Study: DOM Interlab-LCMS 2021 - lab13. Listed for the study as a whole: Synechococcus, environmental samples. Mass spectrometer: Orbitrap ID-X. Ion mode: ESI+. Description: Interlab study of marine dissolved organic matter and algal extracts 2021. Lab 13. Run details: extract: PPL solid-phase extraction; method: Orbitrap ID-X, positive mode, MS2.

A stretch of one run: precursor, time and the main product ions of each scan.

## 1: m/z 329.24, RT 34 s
mz = np.array([99.08, 173.03, 191.06, 209.09, 210.09, 219.08, 227.12, 237.11, 247.11, 255.14, 265.14, 266.14, 283.16, 288.17])
intensity = np.array([694, 298, 1261, 6835, 202, 594, 2644, 3381, 2375, 889, 9999, 582, 1589, 351])

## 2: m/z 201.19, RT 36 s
mz = np.array([57.00, 60.10, 73.01, 81.15, 95.18, 114.08, 116.09, 123.20, 132.10, 134.12, 150.13, 151.23, 155.14, 156.13, 160.13, 173.17, 178.13, 178.16, 201.19, 201.35])
intensity = np.array([285, 306, 536, 289, 308, 718, 1576, 343, 9999, 759, 5917, 248, 376, 304, 2012, 975, 218, 2402, 221, 259])

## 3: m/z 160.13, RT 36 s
mz = np.array([57.00, 60.10, 71.03, 73.01, 89.06, 90.05, 91.04, 114.08, 116.09, 132.10, 134.12, 142.10, 150.13, 155.14, 160.13, 160.23])
intensity = np.array([1971, 622, 463, 1684, 206, 234, 1243, 3591, 2359, 9999, 258, 340, 2189, 254, 287, 241])

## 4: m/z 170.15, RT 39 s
mz = np.array([55.11, 55.99, 89.06, 92.14, 93.15, 97.06, 115.09, 128.20, 129.08, 138.12, 147.11, 147.13, 170.15, 170.23, 170.26, 170.29, 170.32])
intensity = np.array([287, 2959, 288, 341, 712, 619, 9999, 231, 3740, 1022, 2920, 384, 285, 319, 2491, 442, 471])

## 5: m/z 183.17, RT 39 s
mz = np.array([57.00, 59.99, 73.01, 91.04, 95.18, 114.08, 119.09, 123.20, 132.11, 142.10, 142.12, 155.14, 160.13])
intensity = np.array([1332, 228, 2030, 1166, 201, 9999, 953, 330, 5292, 1180, 232, 687, 1625])

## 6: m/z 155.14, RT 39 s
mz = np.array([73.01, 91.04, 109.07, 114.08, 114.20, 132.10, 150.13, 155.14, 155.31])
intensity = np.array([8676, 7489, 1089, 9999, 768, 2810, 223, 205, 288])

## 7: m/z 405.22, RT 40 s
mz = np.array([81.40, 127.24, 173.54, 180.62, 202.06, 220.09, 224.25, 247.05, 264.07, 282.10, 292.09, 309.11, 310.12, 319.11, 327.14, 337.14, 338.14, 341.14, 355.16, 360.17, 364.15, 382.18])
intensity = np.array([622, 643, 2673, 575, 615, 751, 698, 944, 610, 1111, 1036, 2688, 5673, 2768, 1824, 9999, 2097, 695, 931, 691, 611, 6386])

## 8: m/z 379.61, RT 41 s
mz = np.array([71.16, 105.14, 173.54, 204.28, 219.20, 220.20, 232.31, 233.31, 242.24, 250.33, 251.34, 293.20, 321.26, 333.29, 334.30, 339.28])
intensity = np.array([582, 442, 475, 338, 4057, 992, 7748, 1252, 228, 9999, 1666, 389, 202, 1977, 849, 329])

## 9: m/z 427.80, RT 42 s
mz = np.array([71.16, 85.19, 101.16, 111.15, 129.18, 147.21, 173.54, 217.17, 218.17, 235.19, 243.19, 244.19, 261.22, 269.48, 273.17, 291.20, 358.29, 359.29, 376.32, 377.31, 387.27, 405.30])
intensity = np.array([4174, 4753, 4436, 5253, 6508, 4160, 1888, 4760, 3174, 1941, 2496, 1780, 2273, 3257, 5644, 2517, 2402, 4704, 4682, 9999, 6752, 2058])

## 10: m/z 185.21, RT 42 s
mz = np.array([57.02, 85.04, 103.07, 116.12, 117.09, 118.10, 121.10, 126.11, 134.15, 144.14, 162.17, 180.20])
intensity = np.array([464, 9999, 2353, 284, 200, 238, 1045, 651, 375, 1222, 1149, 202])

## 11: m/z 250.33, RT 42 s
mz = np.array([85.04, 99.08, 105.14, 124.10, 173.54, 177.11, 177.25, 191.13, 197.13, 199.13, 203.27, 204.28, 205.13, 207.12, 209.12, 209.16, 222.31, 225.15, 227.15, 232.31, 233.31, 250.33])
intensity = np.array([510, 362, 2756, 478, 731, 444, 819, 410, 341, 505, 699, 3896, 838, 469, 493, 1272, 705, 1468, 1847, 9999, 352, 3176])

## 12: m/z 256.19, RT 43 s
mz = np.array([85.04, 133.03, 159.09, 167.11, 173.54, 175.27, 177.11, 177.11, 193.17, 195.14, 196.14, 205.13, 205.14, 209.27, 213.16, 218.18, 223.16, 233.16, 233.25, 246.20, 251.18, 256.52])
intensity = np.array([1293, 1048, 498, 337, 265, 530, 1384, 467, 290, 9999, 282, 419, 326, 522, 230, 749, 2827, 1146, 896, 244, 5165, 922])

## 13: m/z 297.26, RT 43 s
mz = np.array([85.04, 159.08, 159.09, 177.11, 187.11, 195.14, 205.13, 215.13, 223.16, 233.15, 234.16, 251.18, 256.19])
intensity = np.array([518, 304, 425, 2881, 380, 1278, 2164, 1239, 555, 9999, 592, 1794, 437])

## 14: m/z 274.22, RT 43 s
mz = np.array([85.04, 91.07, 103.07, 133.03, 159.08, 159.09, 177.11, 187.11, 190.15, 195.14, 205.13, 206.13, 209.16, 211.16, 215.13, 218.18, 223.16, 233.15, 234.16, 246.20, 251.18, 274.41])
intensity = np.array([2033, 411, 323, 257, 365, 1903, 6132, 693, 357, 2759, 3266, 334, 225, 759, 2427, 505, 474, 9999, 314, 785, 1911, 1119])

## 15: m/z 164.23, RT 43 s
mz = np.array([59.06, 77.08, 82.10, 100.12, 118.15, 123.16, 136.18, 141.19, 146.17, 159.22])
intensity = np.array([597, 437, 1232, 9999, 5805, 1152, 1178, 1100, 545, 352])

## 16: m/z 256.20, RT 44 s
mz = np.array([85.04, 87.08, 133.03, 159.08, 159.08, 173.54, 173.55, 175.27, 177.11, 178.11, 187.11, 193.17, 195.14, 205.13, 209.27, 210.16, 215.13, 223.16, 233.15, 233.25, 251.18, 256.52])
intensity = np.array([2368, 373, 2834, 718, 2668, 460, 400, 917, 9999, 429, 650, 498, 4929, 3300, 1041, 377, 1741, 840, 6908, 994, 1261, 2467])

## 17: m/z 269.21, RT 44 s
mz = np.array([57.13, 121.22, 177.11, 177.15, 195.18, 204.17, 205.13, 205.17, 213.17, 222.20, 223.20, 228.21, 228.46, 231.20, 241.19, 251.45, 259.22, 269.23, 269.38, 269.40, 269.44, 269.47])
intensity = np.array([970, 597, 1003, 820, 1442, 652, 3254, 4868, 563, 904, 9999, 643, 654, 1846, 3161, 617, 2524, 881, 1351, 952, 574, 736])

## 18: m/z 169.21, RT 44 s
mz = np.array([69.05, 82.10, 87.08, 100.12, 105.11, 110.12, 118.15, 123.14, 123.16, 128.15, 136.18, 141.19, 146.17, 151.18, 159.22, 164.20, 169.21])
intensity = np.array([990, 563, 1349, 3037, 2119, 440, 5746, 577, 289, 7665, 9696, 649, 9999, 870, 878, 3437, 1194])

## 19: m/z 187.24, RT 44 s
mz = np.array([82.10, 87.08, 100.12, 105.11, 110.12, 118.15, 128.15, 136.18, 141.19, 146.17, 159.22, 164.20, 169.21])
intensity = np.array([213, 260, 1814, 206, 231, 5522, 2583, 1889, 241, 9999, 386, 1177, 364])

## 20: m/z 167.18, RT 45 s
mz = np.array([57.02, 85.04, 102.12, 103.07, 120.15, 121.10, 126.11, 144.14])
intensity = np.array([959, 9999, 302, 2646, 227, 1162, 565, 578])

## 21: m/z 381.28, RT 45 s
mz = np.array([91.07, 159.12, 165.08, 173.53, 173.54, 199.15, 205.16, 219.20, 227.12, 245.15, 251.34, 267.19, 273.21, 285.22, 317.26, 335.29, 341.21, 381.53, 381.60])
intensity = np.array([9999, 283, 503, 248, 954, 575, 3532, 201, 446, 309, 289, 460, 4990, 393, 264, 223, 338, 302, 604])

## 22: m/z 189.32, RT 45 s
mz = np.array([60.12, 70.13, 89.04, 89.08, 102.12, 112.20, 118.15, 120.15, 130.15, 130.22, 138.17, 138.18, 143.19, 148.17, 148.17, 161.22, 166.19, 166.20, 171.21, 172.28, 189.26, 189.32])
intensity = np.array([3388, 8324, 585, 312, 1697, 408, 275, 6147, 2602, 2971, 465, 939, 316, 1300, 9999, 296, 997, 618, 274, 1030, 1118, 3532])

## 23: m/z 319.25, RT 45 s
mz = np.array([91.07, 165.08, 173.54, 205.16, 206.16, 251.18, 269.23, 279.18, 319.43, 319.47, 319.51, 319.54])
intensity = np.array([9999, 3047, 474, 3733, 330, 218, 349, 294, 248, 270, 230, 693])

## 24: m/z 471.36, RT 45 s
mz = np.array([81.03, 91.07, 165.08, 173.54, 173.55, 177.14, 221.15, 227.18, 279.18, 289.21, 291.23, 292.23, 337.19, 337.25, 347.23, 377.30, 378.30, 405.25, 405.32, 427.33, 445.36, 446.36])
intensity = np.array([1008, 9999, 2578, 699, 1130, 1114, 3178, 1086, 1452, 3159, 5366, 1495, 1260, 859, 698, 1439, 787, 757, 1005, 676, 1246, 685])

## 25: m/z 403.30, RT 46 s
mz = np.array([81.03, 91.07, 133.12, 146.85, 165.08, 177.14, 221.15, 223.16, 251.20, 269.14, 269.19, 269.23, 279.18, 289.21, 289.86, 291.23, 292.23, 315.43, 337.19, 337.25, 347.23, 364.40])
intensity = np.array([4265, 9999, 441, 499, 7294, 824, 3059, 1238, 646, 617, 978, 627, 2925, 1888, 474, 3928, 961, 443, 1739, 2688, 1042, 1191])

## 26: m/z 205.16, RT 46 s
mz = np.array([91.07, 111.17, 118.15, 125.19, 128.15, 136.18, 141.19, 146.17, 146.23, 149.17, 159.22, 164.20, 165.08, 169.21, 173.54, 177.25, 187.24, 187.29, 205.29, 205.32, 205.36])
intensity = np.array([9999, 232, 1622, 710, 717, 2492, 277, 7636, 213, 319, 893, 2544, 446, 461, 916, 417, 1205, 1028, 352, 919, 365])

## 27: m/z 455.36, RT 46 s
mz = np.array([81.03, 83.03, 91.07, 165.08, 173.54, 183.07, 205.16, 206.16, 217.30, 251.18, 267.31, 269.12, 273.21, 274.22, 279.18, 289.21, 319.25, 320.26, 335.35, 347.23, 387.31, 414.68])
intensity = np.array([1810, 856, 9999, 1723, 1180, 234, 5659, 727, 201, 722, 515, 204, 5268, 693, 986, 278, 2693, 938, 228, 583, 551, 1981])

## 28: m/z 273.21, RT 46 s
mz = np.array([91.07, 165.08, 205.16, 273.44])
intensity = np.array([9999, 1236, 1337, 951])

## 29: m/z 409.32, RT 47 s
mz = np.array([81.03, 83.03, 91.07, 97.02, 99.02, 159.12, 165.08, 167.08, 173.55, 205.16, 223.10, 225.10, 227.18, 233.14, 253.14, 273.22, 274.22, 281.12, 283.12, 341.13, 363.38, 409.54])
intensity = np.array([3776, 1412, 9999, 1197, 590, 2539, 7372, 378, 803, 2556, 2035, 1400, 1771, 505, 333, 3457, 596, 356, 748, 266, 690, 250])

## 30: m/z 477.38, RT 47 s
mz = np.array([81.03, 83.03, 91.07, 97.02, 99.02, 159.12, 165.08, 173.54, 205.16, 223.10, 225.10, 227.18, 233.14, 273.22, 281.12, 283.12, 291.15, 293.15, 301.19, 341.13, 351.17, 409.19])
intensity = np.array([6342, 1927, 3237, 2966, 1018, 1238, 9999, 605, 1141, 6801, 3762, 975, 1836, 1708, 1456, 2929, 2956, 1322, 674, 1376, 1009, 986])

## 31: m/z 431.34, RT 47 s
mz = np.array([81.03, 83.03, 139.04, 141.04, 197.06, 199.06, 255.08, 257.08, 315.09, 363.39])
intensity = np.array([9999, 1792, 1033, 412, 2095, 1601, 1300, 1985, 209, 973])

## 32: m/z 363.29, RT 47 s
mz = np.array([81.03, 83.03, 139.04, 146.85, 149.17, 165.08, 181.07, 187.24, 199.16, 199.17, 207.10, 227.12, 233.31, 271.25, 295.17, 305.29, 305.39, 309.28, 363.39, 363.45, 363.49, 363.54])
intensity = np.array([1974, 828, 107, 88, 83, 1037, 88, 161, 106, 73, 73, 180, 127, 545, 500, 145, 318, 72, 9999, 482, 181, 169])

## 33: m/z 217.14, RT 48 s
mz = np.array([55.11, 58.12, 69.14, 81.03, 81.15, 82.11, 83.03, 91.07, 121.22, 125.06, 125.22, 135.02, 155.22, 173.25, 173.54, 194.15, 199.17, 202.30, 217.20, 217.28, 217.32, 217.33])
intensity = np.array([460, 424, 413, 9999, 345, 2322, 375, 1858, 474, 825, 376, 479, 392, 438, 388, 363, 2253, 431, 619, 5590, 3672, 1417])

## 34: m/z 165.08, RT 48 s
mz = np.array([57.09, 61.09, 63.04, 63.09, 71.08, 82.10, 83.10, 85.11, 91.14, 100.12, 101.13, 103.14, 118.15, 119.15, 119.20, 137.23, 165.08, 165.09, 165.22, 165.23, 165.27, 165.30])
intensity = np.array([277, 652, 957, 638, 169, 147, 217, 263, 148, 592, 1529, 618, 136, 272, 128, 253, 9999, 1427, 1083, 751, 172, 179])

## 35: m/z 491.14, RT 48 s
mz = np.array([81.03, 83.03, 97.02, 139.04, 141.04, 165.08, 173.54, 197.06, 199.06, 201.06, 223.10, 255.08, 257.08, 259.07, 307.16, 315.09, 363.39, 365.17, 373.11, 375.11, 423.19, 449.80])
intensity = np.array([9999, 3513, 338, 1692, 1029, 3430, 2436, 2319, 3342, 687, 384, 2661, 6645, 2639, 3198, 396, 912, 679, 635, 497, 439, 400])

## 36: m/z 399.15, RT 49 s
mz = np.array([71.16, 81.03, 83.03, 101.16, 111.15, 129.18, 146.85, 147.21, 157.11, 165.08, 167.08, 215.13, 223.10, 225.10, 245.11, 255.45, 281.12, 283.12, 363.38, 399.46, 399.49, 399.54])
intensity = np.array([660, 1921, 879, 792, 916, 774, 267, 568, 421, 9999, 643, 383, 4470, 1261, 383, 451, 754, 930, 400, 312, 821, 290])

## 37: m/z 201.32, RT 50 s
mz = np.array([62.12, 81.15, 95.18, 102.19, 123.20, 132.10, 137.21, 150.13, 150.23, 151.22, 155.24, 165.27, 168.26, 173.55, 178.16, 183.29, 186.28, 201.32, 201.35])
intensity = np.array([251, 410, 525, 671, 345, 691, 1169, 296, 726, 214, 254, 545, 324, 234, 167, 214, 8110, 9999, 253])

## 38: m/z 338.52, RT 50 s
mz = np.array([74.13, 81.11, 85.11, 87.13, 88.16, 97.12, 98.16, 118.20, 127.16, 130.22, 132.23, 142.23, 144.24, 160.26, 165.08, 174.28, 192.31, 223.10, 306.46, 320.49, 338.48, 338.52])
intensity = np.array([1656, 312, 1051, 648, 1532, 355, 1455, 1721, 307, 686, 792, 737, 788, 3911, 1220, 3642, 1835, 331, 1483, 1240, 1126, 9999])

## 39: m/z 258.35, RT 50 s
mz = np.array([81.03, 83.03, 104.21, 149.22, 151.24, 157.11, 163.25, 164.15, 170.25, 184.27, 185.28, 199.30, 208.29, 212.29, 213.30, 217.28, 223.33, 244.35, 258.35, 258.39])
intensity = np.array([268, 331, 1698, 430, 793, 185, 604, 215, 469, 9037, 1872, 590, 440, 1003, 3791, 7612, 1883, 8778, 9999, 576])

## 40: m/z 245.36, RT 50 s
mz = np.array([72.15, 137.21, 150.23, 151.24, 163.25, 168.26, 184.27, 186.28, 197.29, 199.31, 209.30, 227.33, 230.32, 245.33, 245.36, 245.39])
intensity = np.array([1006, 539, 287, 236, 147, 142, 425, 3776, 193, 287, 587, 169, 1689, 110, 9999, 278])

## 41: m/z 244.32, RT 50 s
mz = np.array([70.13, 72.15, 97.12, 100.12, 137.21, 173.54, 180.16, 180.17, 184.27, 185.28, 186.28, 203.25, 208.30, 213.30, 226.29, 230.32, 244.31, 244.32, 244.35, 244.36, 244.38, 244.40])
intensity = np.array([698, 783, 251, 361, 690, 601, 1122, 242, 1875, 677, 3593, 1612, 619, 684, 1190, 1793, 241, 9999, 824, 2186, 1633, 1265])

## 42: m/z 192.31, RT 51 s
mz = np.array([74.13, 84.13, 85.11, 86.15, 87.08, 88.16, 98.16, 100.12, 100.17, 102.16, 104.21, 105.11, 110.12, 118.20, 128.15, 131.20, 142.23, 160.26, 174.28, 192.29, 192.31, 192.33])
intensity = np.array([9999, 1247, 649, 1586, 422, 2001, 3115, 1055, 1282, 1805, 1675, 474, 737, 4611, 3249, 1438, 1139, 7592, 1556, 3540, 6318, 3806])

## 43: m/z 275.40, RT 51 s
mz = np.array([124.16, 139.15, 140.21, 152.19, 152.21, 154.20, 167.25, 184.24, 200.28, 201.29, 211.28, 212.27, 212.29, 213.30, 227.33, 228.30, 229.31, 239.34, 260.36, 275.35, 275.40, 275.43])
intensity = np.array([85, 109, 147, 66, 189, 57, 423, 135, 1344, 190, 257, 85, 182, 359, 400, 266, 493, 202, 1719, 236, 9999, 162])

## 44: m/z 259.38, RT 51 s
mz = np.array([151.24, 163.25, 170.25, 183.26, 184.27, 185.28, 199.31, 208.29, 211.32, 212.29, 213.30, 214.31, 223.33, 241.36, 244.35, 259.39])
intensity = np.array([211, 166, 131, 119, 2541, 545, 130, 158, 109, 380, 1048, 107, 499, 127, 2457, 9999])

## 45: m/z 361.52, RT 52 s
mz = np.array([184.27, 213.30, 244.35, 268.37, 269.38, 270.38, 287.41, 293.40, 296.39, 297.40, 315.43, 316.44, 328.45, 331.48, 346.48, 361.52])
intensity = np.array([236, 175, 411, 494, 2231, 203, 179, 180, 691, 213, 264, 139, 844, 201, 541, 9999])

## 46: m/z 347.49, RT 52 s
mz = np.array([186.28, 211.32, 229.35, 238.33, 244.35, 255.35, 257.37, 269.38, 270.39, 279.37, 282.36, 288.42, 314.42, 317.45, 332.45, 347.49])
intensity = np.array([392, 684, 194, 173, 231, 1082, 206, 380, 414, 242, 343, 700, 619, 277, 335, 9999])

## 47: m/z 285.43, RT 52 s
mz = np.array([138.19, 193.29, 195.31, 197.29, 224.34, 225.35, 226.36, 239.34, 239.38, 244.32, 245.31, 252.36, 253.37, 270.39, 285.39, 285.43, 285.46])
intensity = np.array([203, 116, 261, 1932, 1067, 1013, 528, 1514, 807, 304, 61, 1169, 270, 1621, 164, 9999, 125])

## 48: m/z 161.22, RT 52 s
mz = np.array([61.07, 69.10, 71.12, 99.14, 138.17, 161.22])
intensity = np.array([2851, 387, 6386, 9999, 278, 9691])

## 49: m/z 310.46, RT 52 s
mz = np.array([74.13, 85.11, 87.13, 97.12, 98.16, 115.15, 116.19, 123.17, 130.22, 135.18, 139.18, 146.23, 158.24, 242.34, 260.37, 274.40, 278.40, 292.43, 310.43, 310.46, 310.47, 310.51])
intensity = np.array([2253, 1036, 1108, 583, 1335, 544, 1578, 603, 2754, 1005, 586, 1614, 1131, 882, 1875, 1427, 3718, 6235, 937, 9999, 4834, 1472])

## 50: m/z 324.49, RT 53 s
mz = np.array([69.10, 74.13, 85.11, 87.13, 88.16, 97.12, 98.16, 115.15, 116.19, 118.20, 127.16, 130.22, 144.24, 145.19, 146.23, 160.26, 274.40, 292.43, 306.46, 324.47, 324.49, 324.50])
intensity = np.array([531, 1854, 2993, 1246, 1001, 1271, 886, 658, 1284, 993, 1097, 3818, 883, 890, 1902, 2312, 1493, 4670, 4389, 1697, 9999, 2070])

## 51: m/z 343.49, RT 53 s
mz = np.array([73.10, 75.12, 85.11, 87.13, 97.12, 115.15, 127.16, 133.18, 145.19, 163.22, 173.55, 247.35, 253.37, 255.35, 282.40, 283.41, 297.40, 297.44, 310.42, 311.43, 328.45, 343.49])
intensity = np.array([478, 275, 843, 391, 490, 340, 414, 527, 541, 581, 226, 235, 299, 636, 531, 586, 1038, 714, 505, 213, 912, 9999])

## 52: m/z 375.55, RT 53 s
mz = np.array([85.11, 97.12, 127.16, 138.19, 145.19, 244.35, 245.36, 256.36, 257.37, 283.41, 310.42, 311.43, 315.43, 316.44, 331.48, 342.48, 358.52, 360.51, 375.46, 375.51, 375.55])
intensity = np.array([336, 161, 193, 465, 208, 537, 305, 427, 490, 250, 473, 449, 470, 889, 1627, 314, 303, 404, 276, 678, 9999])

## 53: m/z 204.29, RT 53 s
mz = np.array([60.10, 61.09, 69.10, 81.11, 84.13, 85.11, 96.14, 97.12, 98.16, 99.14, 109.14, 126.18, 127.16, 138.19, 144.21, 168.23, 186.26, 204.29, 204.30, 204.33, 204.34, 204.36])
intensity = np.array([887, 358, 542, 494, 4526, 731, 2214, 1075, 1815, 295, 619, 5590, 468, 9999, 4614, 1224, 1187, 690, 701, 867, 504, 399])

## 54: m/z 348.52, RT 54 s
mz = np.array([135.18, 181.23, 186.28, 187.29, 211.32, 212.32, 255.35, 256.35, 270.38, 271.39, 283.37, 289.42, 315.43, 318.45, 331.48, 333.46, 348.49, 348.52])
intensity = np.array([61, 77, 167, 226, 209, 332, 261, 684, 304, 310, 292, 666, 583, 277, 307, 358, 9999, 898])

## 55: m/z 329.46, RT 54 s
mz = np.array([73.10, 85.11, 97.12, 99.08, 138.19, 145.19, 175.17, 182.26, 197.29, 225.35, 239.34, 241.32, 250.41, 268.37, 269.38, 270.39, 283.37, 283.41, 296.39, 314.42, 329.46, 329.51])
intensity = np.array([227, 272, 191, 1069, 204, 177, 144, 227, 445, 292, 367, 273, 235, 485, 436, 306, 687, 995, 558, 557, 9999, 370])

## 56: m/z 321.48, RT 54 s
mz = np.array([85.11, 128.20, 135.18, 162.27, 194.27, 230.33, 235.34, 253.37, 262.39, 285.43, 289.43, 303.46, 304.44, 304.48, 321.43, 321.46, 321.48, 321.50])
intensity = np.array([538, 1255, 873, 2756, 2073, 1110, 1496, 1378, 1615, 1006, 1632, 2514, 1328, 1171, 3698, 3879, 9999, 1935])

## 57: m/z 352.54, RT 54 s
mz = np.array([74.13, 83.13, 84.13, 85.11, 88.16, 97.12, 98.16, 111.15, 113.14, 115.15, 118.20, 126.18, 127.16, 132.23, 170.25, 173.54, 174.28, 179.21, 188.31, 352.49, 352.52, 352.55])
intensity = np.array([1164, 1653, 956, 1380, 1214, 876, 1030, 1178, 618, 1007, 975, 965, 876, 953, 817, 1667, 4653, 612, 1143, 2345, 4853, 9999])

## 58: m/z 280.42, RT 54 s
mz = np.array([58.12, 74.13, 83.13, 85.11, 99.14, 111.15, 135.18, 144.21, 149.17, 150.18, 155.19, 212.30, 220.28, 230.33, 244.36, 248.36, 262.39, 280.37, 280.40, 280.42, 280.43, 280.47])
intensity = np.array([956, 1044, 816, 833, 753, 952, 594, 681, 597, 561, 597, 981, 835, 1461, 1567, 3513, 4126, 3921, 4726, 6323, 9999, 3076])

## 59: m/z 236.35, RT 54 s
mz = np.array([58.12, 60.10, 69.10, 84.13, 96.14, 97.12, 98.16, 109.14, 126.18, 127.16, 138.19, 144.21, 155.06, 168.23, 186.26, 204.29, 208.22, 236.33, 236.35, 236.36, 236.38, 236.40])
intensity = np.array([620, 756, 439, 4033, 1330, 742, 1237, 430, 7231, 390, 8627, 3391, 420, 1570, 2381, 2180, 491, 1203, 660, 4255, 9999, 2549])

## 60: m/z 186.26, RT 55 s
mz = np.array([60.10, 69.10, 70.13, 80.13, 81.11, 84.13, 96.14, 97.12, 98.16, 108.15, 109.14, 126.18, 127.16, 138.19, 144.21, 145.14, 168.23, 173.54, 186.26, 186.30, 186.33, 186.41])
intensity = np.array([1300, 732, 670, 674, 1000, 1697, 3039, 1034, 2844, 463, 821, 4028, 673, 9999, 6738, 465, 1317, 499, 2719, 1371, 510, 469])

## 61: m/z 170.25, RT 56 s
mz = np.array([55.11, 55.99, 60.10, 69.10, 82.15, 83.13, 84.13, 86.15, 98.16, 110.17, 111.15, 115.09, 126.18, 128.20, 129.08, 138.12, 147.11, 152.22, 152.26, 170.25, 170.26, 170.29])
intensity = np.array([2291, 2207, 1018, 488, 2829, 8153, 4157, 1500, 1146, 3564, 8402, 7563, 987, 9999, 2617, 826, 2021, 983, 1131, 2241, 3335, 2510])

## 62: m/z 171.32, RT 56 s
mz = np.array([55.11, 57.09, 57.13, 67.12, 72.12, 79.08, 83.17, 89.16, 93.16, 97.10, 107.19, 111.15, 111.19, 112.16, 118.10, 120.14, 130.14, 135.21, 148.17, 153.24, 171.27, 171.32])
intensity = np.array([3982, 1366, 845, 845, 7372, 665, 2817, 5244, 1063, 2340, 1057, 1429, 778, 1091, 778, 973, 1470, 1013, 693, 1277, 807, 9999])

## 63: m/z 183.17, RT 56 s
mz = np.array([57.00, 73.01, 91.04, 95.18, 105.17, 109.07, 109.17, 114.08, 119.09, 123.20, 132.11, 142.10, 142.12, 146.13, 151.22, 155.14, 160.13, 183.17, 183.28])
intensity = np.array([1257, 2099, 1193, 404, 227, 236, 232, 9999, 1240, 708, 5976, 1311, 324, 313, 277, 903, 1994, 291, 255])
